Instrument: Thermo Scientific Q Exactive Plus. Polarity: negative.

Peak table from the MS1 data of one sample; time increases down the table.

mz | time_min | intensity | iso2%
523.3283 | 12.51 | 1.4e5 | -
436.3069 | 12.51 | 1.2e5 | -
328.2319 | 12.51 | 9.8e4 | -
535.3284 | 12.52 | 3.6e5 | -
327.0878 | 12.52 | 2.9e5 | -
399.3232 | 12.52 | 1.3e5 | -
207.9189 | 12.52 | 8.1e4 | -
447.3120 | 12.53 | 3.9e5 | -
389.2700 | 12.53 | 3.8e5 | -
271.1377 | 12.53 | 3.0e5 | -
387.2544 | 12.53 | 2.3e5 | -
465.2321 | 12.53 | 2.0e5 | -
554.3486 | 12.53 | 1.0e5 | -
433.2599 | 12.53 | 9.5e4 | -
317.1761 | 12.53 | 8.9e4 | -
193.0872 | 12.53 | 7.0e4 | -
511.3097 | 12.54 | 3.1e5 | -
337.2389 | 12.54 | 1.0e5 | -
485.3124 | 12.54 | 9.5e4 | -
309.1710 | 12.54 | 8.9e4 | -
551.3052 | 12.54 | 7.9e4 | -
383.2421 | 12.55 | 4.5e5 | -
400.2705 | 12.55 | 3.0e5 | -
405.2651 | 12.55 | 1.9e5 | -
421.0907 | 12.55 | 1.4e5 | -
378.2500 | 12.55 | 1.4e5 | -
415.1793 | 12.55 | 1.0e5 | -
783.6016 | 12.56 | 5.3e5 | -
495.2795 | 12.56 | 3.4e5 | -
417.0959 | 12.56 | 3.0e5 | -
454.2811 | 12.56 | 2.0e5 | -
490.3542 | 12.56 | 1.3e5 | -
476.2642 | 12.56 | 1.2e5 | -
707.5471 | 12.56 | 9.5e4 | -
502.1127 | 12.56 | 9.2e4 | -
439.2973 | 12.57 | 6.4e5 | -
447.0839 | 12.57 | 2.3e5 | -
533.3116 | 12.57 | 1.4e5 | -
505.3179 | 12.57 | 1.4e5 | 42
475.3068 | 12.57 | 1.3e5 | -
447.2755 | 12.57 | 1.1e5 | -
555.3362 | 12.57 | 1.1e5 | -
503.3020 | 12.57 | 8.6e4 | -
443.0890 | 12.59 | 8.6e5 | -
507.1020 | 12.59 | 5.3e5 | -
499.3107 | 12.59 | 5.3e5 | -
425.1188 | 12.59 | 4.9e5 | -
511.0965 | 12.59 | 3.1e5 | -
415.3188 | 12.59 | 2.7e5 | -
506.0849 | 12.59 | 2.3e5 | -
570.0973 | 12.59 | 1.8e5 | -
528.1057 | 12.59 | 1.6e5 | -
550.1079 | 12.59 | 7.9e4 | -
429.2631 | 12.60 | 1.6e5 | -
523.2368 | 12.60 | 1.1e5 | -
479.3383 | 12.61 | 7.6e5 | -
385.0935 | 12.61 | 6.5e5 | -
389.2700 | 12.61 | 4.3e5 | 46
513.3262 | 12.61 | 3.9e5 | -
449.2914 | 12.61 | 2.3e5 | -
511.2744 | 12.61 | 2.1e5 | -
463.3071 | 12.61 | 1.9e5 | -
134.8652 | 12.61 | 1.7e5 | -
462.3227 | 12.61 | 1.6e5 | -
281.1762 | 12.61 | 9.4e4 | -
535.2010 | 12.61 | 8.9e4 | -
573.1817 | 12.61 | 7.3e4 | -
420.2509 | 12.62 | 7.4e5 | -
287.2232 | 12.62 | 5.6e5 | -
781.5857 | 12.62 | 3.8e5 | -
491.2105 | 12.62 | 2.1e5 | -
521.2586 | 12.62 | 2.1e5 | -
345.2109 | 12.62 | 1.4e5 | -
509.2941 | 12.62 | 1.4e5 | -
343.2129 | 12.62 | 1.2e5 | -
374.2450 | 12.62 | 1.2e5 | -
537.2904 | 12.62 | 9.6e4 | -
136.8633 | 12.62 | 8.2e4 | -
427.3076 | 12.62 | 7.9e4 | -
527.3047 | 12.62 | 7.5e4 | -
847.5892 | 12.62 | 7.4e4 | -
491.3382 | 12.63 | 4.6e5 | -
805.5840 | 12.63 | 3.2e5 | -
427.2622 | 12.63 | 3.2e5 | -
537.2165 | 12.63 | 2.7e5 | 48
498.2838 | 12.63 | 2.4e5 | -
415.2493 | 12.63 | 2.1e5 | -
454.2810 | 12.63 | 1.9e5 | -
339.0877 | 12.63 | 1.8e5 | -
527.2606 | 12.63 | 1.8e5 | -
544.1037 | 12.63 | 1.1e5 | -
566.2708 | 12.63 | 7.4e4 | -
611.4007 | 12.63 | 7.3e4 | -
481.1082 | 12.65 | 7.4e5 | -
425.2914 | 12.65 | 3.6e5 | -
509.2584 | 12.65 | 9.0e4 | -
523.3105 | 12.65 | 7.7e4 | -
509.3475 | 12.65 | 7.5e4 | -
464.1600 | 12.66 | 6.4e5 | 9
361.1329 | 12.66 | 2.7e5 | -
442.1393 | 12.66 | 2.3e5 | -
379.1439 | 12.66 | 1.3e5 | -
617.2947 | 12.66 | 1.2e5 | -
477.2297 | 12.66 | 1.1e5 | -
468.0320 | 12.66 | 1.0e5 | -
493.1368 | 12.66 | 9.9e4 | -
365.2337 | 12.66 | 8.9e4 | -
195.1393 | 12.67 | 4.0e5 | -
155.8743 | 12.67 | 2.1e5 | -
475.1976 | 12.67 | 8.6e4 | -
451.0653 | 12.67 | 7.1e4 | -
459.3116 | 12.68 | 7.8e4 | -
425.1187 | 12.69 | 5.1e5 | -
464.1295 | 12.69 | 1.0e5 | -
351.2182 | 12.69 | 8.6e4 | -
571.1145 | 12.70 | 3.2e5 | -
781.5792 | 12.70 | 1.5e5 | -
643.4275 | 12.70 | 1.1e5 | -
389.2696 | 12.71 | 5.8e5 | -
801.5525 | 12.71 | 2.9e5 | -
535.2006 | 12.71 | 2.9e5 | 29
507.2789 | 12.71 | 1.9e5 | -
544.1038 | 12.71 | 1.5e5 | -
566.1246 | 12.71 | 1.5e5 | -
461.1019 | 12.71 | 1.3e5 | -
753.4292 | 12.71 | 1.1e5 | -
575.1088 | 12.71 | 1.0e5 | -
525.2449 | 12.71 | 8.9e4 | -
399.2181 | 12.71 | 7.5e4 | -
481.1082 | 12.72 | 4.7e5 | -
457.2576 | 12.72 | 4.6e5 | -
476.1930 | 12.72 | 3.5e5 | -
404.2080 | 12.72 | 3.3e5 | -
383.3282 | 12.72 | 3.2e5 | -
287.2231 | 12.72 | 2.6e5 | -
321.2076 | 12.72 | 2.3e5 | -
349.1660 | 12.72 | 2.0e5 | -
271.1918 | 12.72 | 1.6e5 | -
660.4178 | 12.72 | 1.6e5 | -
570.0971 | 12.72 | 1.5e5 | -
473.2910 | 12.72 | 1.4e5 | -
537.3442 | 12.72 | 1.2e5 | -
345.2437 | 12.72 | 1.1e5 | -
592.1182 | 12.72 | 1.0e5 | -
163.0764 | 12.72 | 8.9e4 | -
423.2531 | 12.72 | 8.1e4 | -
381.2651 | 12.72 | 7.3e4 | -
363.2182 | 12.73 | 8.5e5 | -
534.3440 | 12.73 | 6.6e5 | -
398.2549 | 12.73 | 5.6e5 | -
283.1917 | 12.73 | 4.0e5 | -
419.1165 | 12.73 | 3.4e5 | -
511.0964 | 12.73 | 3.0e5 | -
84.0077 | 12.73 | 2.6e5 | -
376.2344 | 12.73 | 2.3e5 | -
426.1902 | 12.73 | 2.1e5 | -
345.2106 | 12.73 | 2.0e5 | -
497.1034 | 12.73 | 1.9e5 | -
550.1075 | 12.73 | 1.7e5 | -
449.3280 | 12.73 | 1.7e5 | -
485.1030 | 12.73 | 1.5e5 | -
287.1689 | 12.73 | 1.4e5 | -
787.4202 | 12.73 | 1.3e5 | -
528.0868 | 12.73 | 1.2e5 | -
785.1955 | 12.73 | 1.1e5 | -
796.5584 | 12.73 | 1.0e5 | -
455.1672 | 12.73 | 9.9e4 | -
257.1763 | 12.73 | 9.7e4 | -
315.2448 | 12.73 | 9.7e4 | -
557.3152 | 12.73 | 7.7e4 | -
448.2338 | 12.73 | 7.5e4 | -
554.1251 | 12.73 | 7.2e4 | -
499.3106 | 12.74 | 6.2e5 | 7
124.0017 | 12.74 | 5.4e5 | -
495.2792 | 12.74 | 5.2e5 | -
293.1762 | 12.74 | 2.1e5 | -
381.2262 | 12.74 | 1.7e5 | -
129.9759 | 12.74 | 1.2e5 | -
285.2075 | 12.74 | 1.2e5 | -
480.2146 | 12.74 | 1.0e5 | -
349.2154 | 12.74 | 9.0e4 | -
489.1312 | 12.76 | 7.5e5 | -
535.2742 | 12.76 | 5.1e5 | -
528.1420 | 12.76 | 2.7e5 | -
481.3543 | 12.76 | 2.5e5 | -
191.0077 | 12.76 | 2.1e5 | -
506.1211 | 12.76 | 1.6e5 | -
527.3417 | 12.76 | 1.6e5 | -
446.2376 | 12.77 | 4.7e5 | -
545.1211 | 12.77 | 4.5e5 | -
168.9869 | 12.77 | 2.3e5 | -
224.0932 | 12.77 | 1.9e5 | -
360.2584 | 12.77 | 1.3e5 | -
331.1920 | 12.78 | 6.8e5 | -
433.2600 | 12.78 | 3.9e5 | -
829.2234 | 12.78 | 1.7e5 | -
387.2543 | 12.78 | 1.4e5 | -
509.2585 | 12.78 | 8.2e4 | -
447.3120 | 12.79 | 4.7e5 | -
635.1269 | 12.79 | 1.6e5 | -
393.2501 | 12.79 | 1.4e5 | -
763.1508 | 12.79 | 1.4e5 | -
407.3284 | 12.79 | 1.3e5 | -
443.0890 | 12.79 | 8.2e4 | -
215.1655 | 12.80 | 4.8e5 | -
381.2264 | 12.80 | 3.5e5 | -
398.2551 | 12.80 | 3.4e5 | -
341.1034 | 12.80 | 3.0e5 | -
417.2652 | 12.80 | 3.0e5 | -
445.2963 | 12.80 | 1.1e5 | -
420.2376 | 12.80 | 1.1e5 | -
376.2346 | 12.80 | 1.0e5 | -
413.1639 | 12.80 | 7.6e4 | -
374.2917 | 12.81 | 9.6e4 | -
255.1970 | 12.81 | 7.3e4 | -
457.2578 | 12.83 | 4.2e5 | -
474.2862 | 12.83 | 2.5e5 | -
525.3262 | 12.83 | 2.3e5 | -
480.2146 | 12.83 | 1.1e5 | -
496.2674 | 12.83 | 9.8e4 | -
634.1095 | 12.83 | 9.2e4 | -
573.1820 | 12.83 | 8.3e4 | -
528.1419 | 12.83 | 6.0e5 | -
571.1141 | 12.83 | 5.3e5 | -
506.1211 | 12.83 | 3.4e5 | -
315.2544 | 12.83 | 2.1e5 | -
266.1038 | 12.83 | 1.9e5 | -
525.1143 | 12.83 | 1.1e5 | -
557.1184 | 12.83 | 1.0e5 | -
409.3439 | 12.83 | 8.9e4 | -
540.2643 | 12.83 | 8.6e4 | -
575.1092 | 12.85 | 2.5e5 | -
345.2109 | 12.85 | 1.3e5 | -
614.1200 | 12.85 | 1.1e5 | -
592.0994 | 12.85 | 8.2e4 | -
120.0125 | 12.85 | 2.2e5 | -
460.2533 | 12.85 | 1.7e5 | -
549.1162 | 12.85 | 1.5e5 | -
239.1656 | 12.85 | 9.9e4 | -
419.2809 | 12.87 | 7.5e5 | -
300.1246 | 12.87 | 1.2e5 | -
361.2391 | 12.87 | 2.4e5 | -
285.1535 | 12.87 | 8.0e4 | -
699.1393 | 12.87 | 7.1e4 | -
553.1439 | 12.88 | 6.5e5 | -
570.1340 | 12.88 | 1.8e5 | -
875.2560 | 12.88 | 1.5e5 | -
258.9162 | 12.88 | 1.5e5 | -
326.9036 | 12.88 | 1.4e5 | -
185.9498 | 12.89 | 2.1e5 | -
451.3071 | 12.89 | 1.8e5 | -
433.2600 | 12.90 | 4.3e5 | -
449.3278 | 12.90 | 3.6e5 | -
522.3266 | 12.91 | 2.0e5 | -
263.1657 | 12.91 | 1.2e5 | -
507.1018 | 12.91 | 1.1e5 | -
514.3179 | 12.92 | 8.0e5 | -
243.1969 | 12.92 | 3.4e5 | -
325.2177 | 12.92 | 3.4e5 | -
609.1336 | 12.92 | 2.1e5 | -
582.3056 | 12.92 | 1.1e5 | -
563.1202 | 12.93 | 3.4e5 | -
505.1148 | 12.93 | 2.9e5 | -
539.3414 | 12.93 | 2.6e5 | -
401.1823 | 12.93 | 1.1e5 | -
152.9783 | 12.93 | 9.5e4 | -
635.1266 | 12.94 | 3.1e5 | -
570.1339 | 12.94 | 2.9e5 | -
592.1546 | 12.95 | 5.5e5 | -
273.1535 | 12.95 | 2.4e5 | -
621.1310 | 12.95 | 1.3e5 | -
555.3004 | 12.95 | 1.3e5 | -
613.1284 | 12.95 | 1.1e5 | -
445.2964 | 12.95 | 1.0e5 | -
345.2111 | 12.95 | 8.9e4 | -
315.2543 | 12.97 | 8.2e5 | -
419.2808 | 12.97 | 3.2e5 | -
460.2533 | 12.97 | 1.3e5 | -
355.2496 | 12.97 | 1.1e5 | -
401.1952 | 12.97 | 8.5e4 | -
639.1215 | 12.98 | 1.3e5 | -
309.2075 | 12.98 | 1.1e5 | -
146.9236 | 12.98 | 8.9e4 | -
473.3276 | 12.98 | 8.0e4 | -
438.2630 | 12.98 | 7.7e4 | -
653.1521 | 12.98 | 7.5e5 | -
375.1817 | 12.98 | 1.5e5 | -
670.1422 | 12.98 | 8.6e4 | -
489.1309 | 13.00 | 4.9e5 | -
285.2074 | 13.00 | 3.6e5 | -
673.1456 | 13.00 | 2.2e5 | -
528.1419 | 13.00 | 1.2e5 | -
783.6012 | 13.00 | 4.8e5 | -
476.3019 | 13.00 | 4.2e5 | -
699.1387 | 13.00 | 2.7e5 | -
537.2162 | 13.00 | 2.5e5 | -
527.2608 | 13.00 | 2.2e5 | -
571.1142 | 13.00 | 2.0e5 | -
350.2340 | 13.00 | 1.8e5 | -
701.4697 | 13.00 | 1.5e5 | -
415.3222 | 13.00 | 9.4e4 | -
605.2033 | 13.00 | 8.5e4 | -
539.2170 | 13.00 | 8.1e4 | -
465.3222 | 13.00 | 7.8e4 | -
487.1153 | 13.00 | 7.1e4 | -
467.3379 | 13.02 | 4.8e5 | -
233.0610 | 13.02 | 2.2e5 | -
554.2796 | 13.02 | 1.6e5 | -
525.3810 | 13.02 | 1.2e5 | -
405.2650 | 13.02 | 1.1e5 | -
565.2820 | 13.02 | 1.1e5 | -
257.2126 | 13.02 | 9.6e4 | -
656.1666 | 13.03 | 5.2e5 | -
345.2074 | 13.03 | 4.6e5 | -
634.1460 | 13.03 | 3.0e5 | -
243.1968 | 13.03 | 2.1e5 | -
453.3228 | 13.03 | 1.8e5 | -
685.1434 | 13.03 | 1.0e5 | -
575.1088 | 13.03 | 7.1e4 | -
469.1082 | 13.04 | 3.0e5 | -
499.3091 | 13.04 | 1.3e5 | -
180.9737 | 13.04 | 1.2e5 | -
253.9374 | 13.04 | 9.4e4 | -
365.9144 | 13.04 | 7.9e4 | -
703.1337 | 13.04 | 7.2e4 | -
84.9908 | 13.05 | 3.3e5 | -
311.2232 | 13.05 | 2.8e5 | -
269.2126 | 13.05 | 2.1e5 | -
248.9609 | 13.05 | 1.1e5 | -
659.4216 | 13.05 | 8.6e4 | -
551.1279 | 13.05 | 8.1e4 | -
476.2788 | 13.06 | 2.9e5 | -
151.9967 | 13.06 | 1.3e5 | -
287.9718 | 13.06 | 9.4e4 | -
219.9843 | 13.06 | 7.5e4 | -
763.1736 | 13.07 | 1.3e5 | -
293.2126 | 13.07 | 8.0e4 | -
602.3999 | 13.07 | 7.1e4 | -
564.3311 | 13.08 | 7.9e5 | -
409.3439 | 13.08 | 4.9e5 | -
400.2705 | 13.08 | 3.2e5 | -
505.3177 | 13.08 | 2.0e5 | 48
459.3113 | 13.08 | 1.9e5 | -
229.1447 | 13.08 | 1.6e5 | -
577.2821 | 13.08 | 1.3e5 | -
431.3167 | 13.08 | 1.1e5 | -
592.1542 | 13.10 | 5.9e5 | -
433.2963 | 13.10 | 5.2e5 | -
720.1789 | 13.10 | 4.0e5 | -
570.1337 | 13.10 | 3.1e5 | -
313.0789 | 13.10 | 2.3e5 | -
537.2165 | 13.10 | 2.2e5 | -
682.1723 | 13.10 | 1.8e5 | -
87.1765 | 13.10 | 1.6e5 | -
631.3108 | 13.10 | 7.9e4 | -
489.3069 | 13.10 | 7.2e4 | -
491.2107 | 13.11 | 5.9e5 | -
87.0651 | 13.11 | 3.8e5 | -
634.1462 | 13.11 | 3.3e5 | -
187.9420 | 13.11 | 3.1e5 | -
523.3647 | 13.11 | 3.0e5 | -
479.2113 | 13.11 | 2.6e5 | -
635.1258 | 13.11 | 2.3e5 | -
532.2138 | 13.11 | 2.0e5 | -
698.1574 | 13.11 | 2.0e5 | -
232.9316 | 13.11 | 1.9e5 | -
273.1533 | 13.11 | 1.8e5 | -
97.8225 | 13.11 | 1.7e5 | -
419.2810 | 13.11 | 1.6e5 | -
109.3239 | 13.11 | 1.6e5 | -
483.2730 | 13.11 | 1.5e5 | -
505.3542 | 13.11 | 1.4e5 | -
837.5460 | 13.11 | 1.3e5 | -
503.3381 | 13.11 | 1.2e5 | -
539.3051 | 13.11 | 1.1e5 | -
645.3256 | 13.11 | 9.9e4 | -
229.9396 | 13.11 | 9.7e4 | -
531.2035 | 13.11 | 9.4e4 | -
436.9920 | 13.11 | 9.0e4 | -
499.3644 | 13.11 | 8.8e4 | -
519.1305 | 13.11 | 7.9e4 | -
547.3644 | 13.11 | 7.5e4 | -
131.0350 | 13.11 | 7.4e4 | -
515.3049 | 13.11 | 7.4e4 | -
455.3386 | 13.11 | 7.3e4 | -
118.9268 | 13.11 | 7.1e4 | -
738.5086 | 13.11 | 7.0e4 | -
452.2656 | 13.12 | 7.7e5 | -
550.1109 | 13.12 | 7.6e5 | -
425.2468 | 13.12 | 6.2e5 | -
84.0076 | 13.12 | 4.0e5 | -
527.3414 | 13.12 | 2.1e5 | -
801.1943 | 13.12 | 1.6e5 | -
309.2075 | 13.12 | 1.5e5 | -
551.3961 | 13.12 | 1.2e5 | -
639.1210 | 13.12 | 1.2e5 | -
371.2440 | 13.12 | 1.2e5 | -
469.2580 | 13.12 | 9.6e4 | -
574.4513 | 13.12 | 8.4e4 | -
567.3912 | 13.12 | 7.4e4 | -
